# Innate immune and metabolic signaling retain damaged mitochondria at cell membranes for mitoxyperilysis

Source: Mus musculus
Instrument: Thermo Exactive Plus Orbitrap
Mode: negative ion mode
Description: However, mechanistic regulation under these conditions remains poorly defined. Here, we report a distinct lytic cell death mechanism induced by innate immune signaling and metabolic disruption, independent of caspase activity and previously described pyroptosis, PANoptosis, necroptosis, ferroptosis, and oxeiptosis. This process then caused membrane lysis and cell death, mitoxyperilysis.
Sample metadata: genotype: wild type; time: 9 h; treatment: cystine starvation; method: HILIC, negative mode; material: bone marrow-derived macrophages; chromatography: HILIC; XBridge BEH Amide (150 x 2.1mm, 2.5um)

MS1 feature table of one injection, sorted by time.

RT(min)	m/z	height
9.62	319.0757	7.3e4
9.62	284.7747	7.2e4
9.62	184.0979	6.9e4
9.62	304.0784	6.9e4
9.62	201.0768	5.5e4
9.62	130.0872	5.4e4
9.62	383.1410	5.1e4
9.62	256.0937	3.8e4
9.62	124.9716	3.5e4
9.66	392.1826	5.4e5
9.66	507.2724	4.2e5
9.66	281.0730	3.1e5
9.66	188.0928	1.5e5
9.66	428.1593	1.5e5
9.66	283.0699	1.5e5
9.66	400.1182	1.0e5
9.66	367.1331	9.3e4
9.66	69.0341	7.2e4
9.66	430.1564	5.2e4
9.66	846.5082	4.5e4
9.66	172.0403	3.7e4
9.66	302.1178	3.5e4
9.70	360.1598	3.7e5
9.70	71.0498	3.3e5
9.70	430.1208	3.2e5
9.70	71.0134	2.5e5
9.70	83.9911	2.0e5
9.70	172.9986	1.2e5
9.70	495.2723	1.1e5
9.70	398.1334	9.7e4
9.70	130.0133	9.3e4
9.70	514.2838	7.7e4
9.70	101.0066	6.2e4
9.70	94.0298	5.9e4
9.70	345.2031	3.7e4
9.74	394.1441	3.8e5
9.74	483.2724	3.1e5
9.74	87.0086	3.0e5
9.74	351.1383	2.2e5
9.74	748.5332	1.6e5
9.74	746.5153	1.3e5
9.74	347.1647	6.4e4
9.74	295.1184	4.4e4
9.74	179.0350	4.3e4
9.74	257.1504	3.8e4
9.78	141.0170	9.7e5
9.78	353.1177	7.6e5
9.78	481.2569	5.3e5
9.78	722.5153	2.7e5
9.78	389.0943	2.7e5
9.78	390.1704	1.6e5
9.78	391.0914	1.1e5
9.78	426.1469	9.7e4
9.78	130.0226	8.4e4
9.78	255.1137	7.6e4
9.78	751.5519	6.0e4
9.78	331.0524	5.8e4
9.78	245.0429	5.2e4
9.78	387.1151	4.4e4
9.78	301.1036	4.1e4
9.82	125.8992	3.1e5
9.82	134.0473	2.8e5
9.82	820.5661	1.1e5
9.82	301.1767	1.1e5
9.82	668.2949	5.9e4
9.82	766.5421	5.9e4
9.86	125.9002	5.5e5
9.86	794.5506	3.8e5
9.86	176.0386	2.4e5
9.86	127.8973	1.8e5
9.86	167.8367	1.7e5
9.86	356.2189	1.3e5
9.86	170.0822	1.2e5
9.86	792.5348	1.1e5
9.86	133.0506	9.1e4
9.86	356.1032	7.4e4
9.86	256.1010	6.3e4
9.86	361.1632	6.2e4
9.86	127.0401	5.0e4
9.90	279.1114	4.2e5
9.90	169.9917	3.3e5
9.90	381.1488	3.3e5
9.90	700.5312	3.1e5
9.90	283.2640	3.1e5
9.90	766.5197	3.1e5
9.90	148.0438	2.6e5
9.90	142.0509	2.5e5
9.90	169.8337	1.4e5
9.90	144.0455	1.3e5
9.90	417.1255	1.1e5
9.90	818.5947	9.2e4
9.90	726.5470	8.3e4
9.90	358.1983	7.7e4
9.90	229.1191	7.1e4
9.90	698.5158	6.5e4
9.90	226.0309	6.1e4
9.90	564.2502	5.1e4
9.90	191.0539	5.0e4
9.90	780.5713	4.7e4
9.90	112.0404	3.8e4
9.90	394.1750	3.6e4
9.94	135.8948	5.5e5
9.94	270.1167	5.2e5
9.94	241.0828	4.5e5
9.94	742.5410	2.0e5
9.94	306.0935	1.1e5
9.94	138.8601	1.0e5
9.94	125.0356	8.8e4
9.94	379.1873	8.1e4
9.94	672.4982	6.9e4
9.94	379.1331	5.2e4
9.94	728.5628	4.4e4
9.94	224.0675	4.0e4
9.94	138.8901	3.5e4
9.98	498.2890	7.7e5
9.98	136.8631	6.6e5
9.98	376.1336	5.3e5
9.98	412.1102	4.0e5
9.98	740.5024	2.2e5
9.98	378.1491	2.2e5
9.98	149.0277	1.9e5
9.98	744.5574	1.1e5
9.98	714.5104	5.4e4
10.02	263.0526	3.7e5
10.02	318.0917	3.6e5
10.02	526.1646	2.6e5
10.02	716.5258	1.4e5
10.02	552.2722	7.1e4
10.02	221.8004	4.8e4
10.02	119.0170	4.5e4
10.02	400.1911	3.6e4
10.06	528.2724	1.8e5
10.06	483.3184	7.1e4
10.06	223.7983	4.2e4
10.06	213.1859	4.2e4
10.10	89.0243	1.1e6
10.10	739.5546	2.8e5
10.10	335.1611	1.9e5
10.10	384.0904	1.2e5
10.10	506.2884	1.1e5
10.10	332.1284	6.8e4
10.10	273.1453	5.8e4
10.10	361.0640	4.3e4
10.10	285.1454	3.7e4
10.14	424.1547	5.5e5
10.14	460.1314	1.9e5
10.14	343.0888	1.1e5
10.14	819.6181	7.3e4
10.14	322.0940	4.9e4
10.18	307.1121	7.1e5
10.23	765.5722	2.4e5
10.23	97.0295	1.6e5
10.23	789.6160	6.4e4
10.27	289.1225	1.8e5
10.27	101.0608	1.5e5
10.27	323.1071	1.3e5
10.27	143.1077	1.2e5
10.27	751.5564	9.2e4
10.27	445.2125	7.3e4
10.27	411.2323	5.1e4
10.31	687.5439	7.3e5
10.31	795.4988	4.6e5
10.31	231.0808	4.0e5
10.31	735.5234	3.1e5
10.31	238.0309	3.1e5
10.31	202.1086	2.9e5
10.31	157.1234	2.8e5
10.31	202.0544	2.7e5
10.31	87.0450	1.6e5
10.31	348.1564	1.5e5
10.31	151.0612	1.3e5
10.31	175.0976	9.2e4
10.31	115.0764	8.9e4
10.31	169.0870	8.8e4
10.31	146.0248	8.5e4
10.31	759.5696	8.5e4
10.31	185.0819	8.0e4
10.31	384.1331	7.4e4
10.31	853.4590	6.9e4
10.31	199.0975	6.7e4
10.31	227.0673	5.9e4
10.31	855.4549	5.1e4
10.31	352.1223	4.2e4
10.31	191.0733	3.8e4
10.35	723.5236	3.9e5
10.35	424.1039	1.9e5
10.35	281.2483	1.2e5
10.35	747.5674	1.2e5
10.35	169.9917	1.2e5
10.35	206.0823	1.0e5
10.35	484.2834	6.0e4
10.35	127.0167	4.0e4
10.35	351.1561	3.7e4
10.35	259.1297	3.5e4
10.39	709.5081	7.6e5
10.39	448.3067	4.9e5
10.39	374.1755	3.6e5
10.39	410.1522	3.2e5
10.39	733.5523	1.3e5
10.39	236.0927	1.3e5
